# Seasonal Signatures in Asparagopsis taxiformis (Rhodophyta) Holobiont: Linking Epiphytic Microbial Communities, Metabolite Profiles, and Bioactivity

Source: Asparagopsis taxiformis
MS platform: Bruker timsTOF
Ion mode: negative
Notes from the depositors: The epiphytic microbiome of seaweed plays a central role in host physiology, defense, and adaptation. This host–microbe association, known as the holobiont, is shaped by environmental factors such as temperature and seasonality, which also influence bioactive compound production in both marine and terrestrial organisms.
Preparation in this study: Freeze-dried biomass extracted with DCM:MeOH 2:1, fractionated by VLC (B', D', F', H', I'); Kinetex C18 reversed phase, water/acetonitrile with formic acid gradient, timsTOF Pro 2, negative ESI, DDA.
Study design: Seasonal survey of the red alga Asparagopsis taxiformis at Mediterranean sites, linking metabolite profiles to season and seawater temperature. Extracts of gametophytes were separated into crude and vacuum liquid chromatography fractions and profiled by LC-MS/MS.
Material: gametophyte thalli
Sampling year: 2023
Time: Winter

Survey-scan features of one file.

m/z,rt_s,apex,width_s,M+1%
728.9441,535,4.0e3,12,-
456.2699,535,2.1e3,42,-
856.8560,535,1.9e3,12,-
536.2950,535,1.8e3,36,-
295.2259,537,6.1e3,8,-
337.2363,537,5.6e3,8,-
467.2311,537,4.7e3,67,-
561.4381,537,4.6e3,8,-
313.1917,537,4.3e3,8,-
663.5058,537,3.8e3,8,-
730.6273,537,2.2e3,8,-
758.9112,537,1.9e3,13,-
766.9255,537,1.6e3,11,-
658.2776,539,6.2e3,20,37
345.0728,539,5.2e3,8,-
788.4997,539,2.6e3,6,-
786.5022,539,2.4e3,6,-
116.9725,539,1.7e3,55,-
425.1856,539,1.7e3,41,-
236.7562,539,1.3e3,11,-
332.7288,539,1.2e3,12,-
476.2759,540,6.7e3,34,33
496.2823,540,5.4e3,39,38
842.4918,540,1.7e3,81,-
405.0369,542,2.5e3,39,-
678.2777,542,2.5e3,29,-
230.8310,542,1.1e3,21,-
172.9580,543,1.9e3,79,-
345.0160,545,2.1e3,34,-
667.3061,545,1.8e3,27,-
391.0215,545,1.8e3,23,-
316.7396,545,1.5e3,111,-
680.6208,546,1.6e3,72,-
611.5441,549,5.6e3,10,42
349.2358,549,1.9e3,8,-
469.2368,551,2.2e3,101,-
470.2233,553,3.7e3,7,-
468.2288,553,3.4e3,12,-
487.1927,553,2.6e3,75,-
154.9474,553,2.0e3,87,-
816.5931,553,1.5e3,32,-
186.9263,557,5.5e3,21,-
436.3020,557,4.3e3,8,-
890.8183,557,2.4e3,12,-
460.6711,558,1.4e3,14,-
290.7763,560,4.1e3,13,-
782.8872,560,4.1e3,7,-
489.1903,560,3.1e3,80,-
784.8829,560,2.7e3,6,-
818.8631,560,2.6e3,7,-
766.9353,560,1.9e3,8,-
730.9607,560,1.7e3,8,-
510.2627,561,6.3e3,8,35
496.2464,561,6.3e3,6,-
484.2200,561,6.3e3,11,-
307.2650,561,5.6e3,13,-
494.2485,561,5.5e3,6,-
508.2643,561,5.5e3,6,-
410.2666,561,3.4e3,56,-
448.2427,563,3.5e3,19,-
299.0268,565,2.2e3,10,-
256.8459,565,1.8e3,49,-
553.3705,565,1.7e3,9,-
230.8311,565,1.2e3,10,-
599.5445,566,2.6e3,17,-
591.4631,566,1.5e3,14,-
495.3220,568,3.0e3,9,-
127.0014,568,2.3e3,54,-
555.3901,568,2.0e3,7,-
878.4691,570,2.7e3,70,47
411.2579,570,2.4e3,88,-
221.1546,570,2.3e3,121,-
638.2714,570,2.0e3,8,-
507.3690,572,5.2e3,13,37
652.2864,572,4.4e3,11,36
297.2793,572,3.8e3,9,-
488.2574,572,2.9e3,11,-
612.2724,572,2.4e3,9,-
305.2489,572,2.3e3,16,-
654.3015,572,1.3e3,14,-
161.1006,572,1.2e3,19,-
715.4580,574,2.6e3,13,-
720.2945,576,6.1e3,11,34
328.2857,576,4.8e3,11,-
470.9689,576,3.5e3,11,-
734.3086,576,2.4e3,9,-
653.4278,577,2.4e3,24,-
648.3114,577,1.7e3,18,-
662.3266,577,1.4e3,19,-
625.5597,581,3.2e3,11,-
223.0285,583,6.2e3,9,-
563.2486,583,1.6e3,43,-
456.2693,587,4.0e3,15,-
325.0095,587,2.0e3,13,-
421.2813,587,2.0e3,76,-
705.5821,587,1.8e3,22,-
696.6141,587,1.5e3,11,-
560.2784,589,4.4e3,15,38
620.2967,589,2.8e3,17,-
540.2715,589,2.7e3,15,-
600.2907,589,2.1e3,13,-
435.2969,589,2.0e3,87,-
703.2984,589,1.7e3,11,-
612.2719,591,6.4e3,9,34
365.3426,591,3.3e3,11,-
448.2437,591,3.3e3,11,-
648.2488,591,2.5e3,7,-
580.2852,591,2.3e3,13,-
528.2685,591,2.3e3,8,-
473.2821,592,3.7e3,11,-
468.2500,592,3.2e3,9,-
443.1416,592,1.6e3,36,-
641.4423,594,6.5e3,5,-
757.6564,594,4.9e3,7,-
283.2829,596,4.6e3,17,-
633.2875,596,1.2e3,13,-
516.3704,598,2.0e3,7,-
481.3025,600,2.7e3,106,-
476.3384,601,4.5e3,7,-
720.3193,601,1.8e3,22,-
505.3898,603,1.9e3,11,-
1002.3508,603,1.6e3,37,-
442.2653,605,2.2e3,54,-
465.3076,607,3.7e3,78,-
626.2714,607,3.3e3,13,-
555.2671,607,2.3e3,119,-
977.6415,609,4.8e3,17,57
953.5966,609,2.7e3,17,55
843.6196,609,1.3e3,39,-
215.8384,609,1.3e3,13,-
734.3095,611,5.2e3,9,-
963.6247,611,2.5e3,17,62
411.1697,611,2.0e3,145,-
441.2628,613,4.8e3,67,-
456.2721,613,3.7e3,17,-
705.5880,613,2.2e3,35,-
466.3095,613,1.3e3,21,-
651.5208,615,2.1e3,62,-
832.3238,617,4.9e3,30,39
393.3741,617,3.3e3,17,-
419.1514,617,3.1e3,130,-
818.3079,618,3.1e3,32,-
395.3893,618,2.4e3,45,-
285.2653,618,1.6e3,19,-
407.3532,620,4.0e3,8,-
497.2862,620,2.2e3,22,-
557.3049,620,1.7e3,19,-
665.5364,622,2.2e3,75,-
377.2950,624,6.4e3,73,-
392.3119,624,3.3e3,77,-
689.3179,624,2.3e3,21,-
478.3552,624,2.1e3,8,-
560.2785,624,1.9e3,17,-
365.3432,624,1.7e3,17,-
841.6045,624,1.5e3,26,-
366.2679,624,1.1e3,22,-
293.1763,626,5.5e3,173,-
367.2625,626,1.9e3,50,-
461.3632,628,1.9e3,11,-
738.5075,628,1.7e3,34,-
347.2983,630,1.6e3,21,-
487.3654,630,1.5e3,24,-
556.2692,630,1.4e3,58,-
351.2032,632,4.1e3,126,-
665.4896,632,1.9e3,89,-
469.2288,632,1.4e3,22,-
662.3273,633,4.3e3,11,-
750.3047,633,4.0e3,13,-
837.5729,633,3.6e3,23,60
823.5546,633,2.4e3,30,-
465.3577,633,2.1e3,9,-
230.8314,633,1.8e3,47,-
480.3773,633,1.7e3,11,-
277.1817,633,1.2e3,7,-
541.0107,635,6.5e3,7,-
365.2652,635,4.4e3,56,-
477.3588,635,3.6e3,9,-
171.1031,635,1.7e3,36,-
813.5280,635,1.7e3,15,-
468.2344,635,1.6e3,32,-
171.1392,635,1.3e3,21,-
228.8331,637,2.9e3,160,-
695.4732,637,2.1e3,19,-
421.1491,637,1.8e3,78,-
487.2687,637,1.8e3,71,-
607.4544,637,1.3e3,11,-
734.3096,639,5.8e3,28,31
328.2856,639,5.6e3,15,-
833.6771,639,2.6e3,98,-
710.2649,639,2.4e3,30,-
523.3928,639,2.4e3,98,-
199.1704,639,1.9e3,86,-
736.5296,639,1.5e3,24,-
759.5106,639,1.4e3,13,-
182.9888,641,4.6e3,172,-
726.2600,641,3.7e3,13,-
963.6265,641,1.8e3,15,-
365.2830,641,1.5e3,11,-
276.8744,641,1.4e3,9,-
260.8406,641,1.3e3,8,-
